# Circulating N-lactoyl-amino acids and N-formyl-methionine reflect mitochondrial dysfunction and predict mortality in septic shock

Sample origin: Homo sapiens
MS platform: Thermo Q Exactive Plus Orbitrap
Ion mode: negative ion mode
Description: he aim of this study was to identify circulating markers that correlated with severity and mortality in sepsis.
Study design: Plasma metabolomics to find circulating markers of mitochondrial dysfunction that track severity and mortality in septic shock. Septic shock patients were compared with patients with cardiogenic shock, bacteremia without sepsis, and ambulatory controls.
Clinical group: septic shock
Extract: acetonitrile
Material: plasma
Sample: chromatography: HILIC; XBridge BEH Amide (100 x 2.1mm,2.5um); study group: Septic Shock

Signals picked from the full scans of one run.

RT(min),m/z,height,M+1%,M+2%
1.53,557.246,5.2e5,42,-
1.53,191.108,4.7e5,-,-
1.53,748.529,4.4e5,-,-
1.53,746.513,4.3e5,-,-
1.53,814.561,4.3e5,-,-
1.53,147.118,3.6e5,-,-
1.53,595.495,3.6e5,46,-
1.53,134.025,3.5e5,-,-
1.53,493.015,3.1e5,-,-
1.53,774.544,1.6e5,62,-
1.53,178.051,1.4e5,-,-
1.53,772.529,1.1e5,-,-
1.53,469.212,9.2e4,-,-
1.53,140.035,7.8e4,-,-
1.55,799.561,9.9e5,52,-
1.55,605.406,7.7e5,32,-
1.55,292.101,5.1e5,-,-
1.55,593.479,4.8e5,37,-
1.55,162.056,4.3e5,-,-
1.55,823.561,4.0e5,40,-
1.55,284.223,3.9e5,-,-
1.55,722.513,3.7e5,68,-
1.55,429.301,3.0e5,-,-
1.55,750.544,2.7e5,49,-
1.55,825.576,2.4e5,-,-
1.55,827.594,2.2e5,-,-
1.55,108.046,1.7e5,-,-
1.55,349.123,1.7e5,-,-
1.55,171.012,1.4e5,-,-
1.55,108.041,1.4e5,-,-
1.55,90.845,1.3e5,-,-
1.55,173.072,1.2e5,-,-
1.55,181.123,1.0e5,-,-
1.55,195.033,1.0e5,-,-
1.55,197.049,1.0e5,-,-
1.55,804.576,1.0e5,-,-
1.55,335.223,7.9e4,-,-
1.55,122.025,7.7e4,-,-
1.55,136.040,7.0e4,-,-
1.55,409.260,6.4e4,-,-
1.55,130.931,5.3e4,-,-
1.57,742.539,9.7e5,37,14
1.57,445.190,9.2e5,23,-
1.57,232.059,7.8e5,21,-
1.57,801.576,5.6e5,34,-
1.57,716.524,4.3e5,45,-
1.57,225.125,3.2e5,-,-
1.57,247.072,2.8e5,21,-
1.57,408.239,2.6e5,-,-
1.57,629.965,1.4e5,-,-
1.57,830.592,1.4e5,-,-
1.57,135.056,1.2e5,-,-
1.57,363.218,9.6e4,-,-
1.57,90.958,9.3e4,-,-
1.57,333.207,9.0e4,-,-
1.57,609.474,8.7e4,-,-
1.57,152.986,6.9e4,-,-
1.57,153.056,5.2e4,-,-
1.59,121.102,7.2e5,-,-
1.59,313.239,6.4e5,-,-
1.59,155.108,4.7e5,-,-
1.59,245.067,4.6e5,28,-
1.59,194.046,4.5e5,-,-
1.59,315.254,4.2e5,-,-
1.59,404.150,3.3e5,-,-
1.59,387.185,3.2e5,-,-
1.59,243.197,3.0e5,-,-
1.59,451.201,3.0e5,-,-
1.59,156.067,2.6e5,-,-
1.59,227.997,2.6e5,-,-
1.59,442.191,1.9e5,-,-
1.59,790.563,1.8e5,-,-
1.59,422.128,1.7e5,-,-
1.59,280.612,1.5e5,-,-
1.59,278.607,1.2e5,-,-
1.59,517.390,9.0e4,-,-
1.59,195.103,8.5e4,-,-
1.59,427.179,7.6e4,-,-
1.59,168.067,4.6e4,-,-
1.61,631.980,9.4e5,28,-
1.61,201.150,8.6e5,-,-
1.61,311.223,8.1e5,-,-
1.61,885.550,8.1e5,54,-
1.61,98.025,7.2e5,-,-
1.61,221.082,7.1e5,-,-
1.61,209.118,7.0e5,-,-
1.61,673.257,5.9e5,46,-
1.61,163.076,5.8e5,-,-
1.61,277.145,5.8e5,-,-
1.61,253.145,5.7e5,-,-
1.61,453.177,5.5e5,-,-
1.61,431.210,5.1e5,23,-
1.61,369.135,4.8e5,-,-
1.61,759.566,4.3e5,53,-
1.61,186.014,3.6e5,-,-
1.61,423.170,3.1e5,-,-
1.61,689.252,3.1e5,52,-
1.61,82.954,2.8e5,-,-
1.61,199.134,2.8e5,-,-
1.61,202.051,2.7e5,-,-
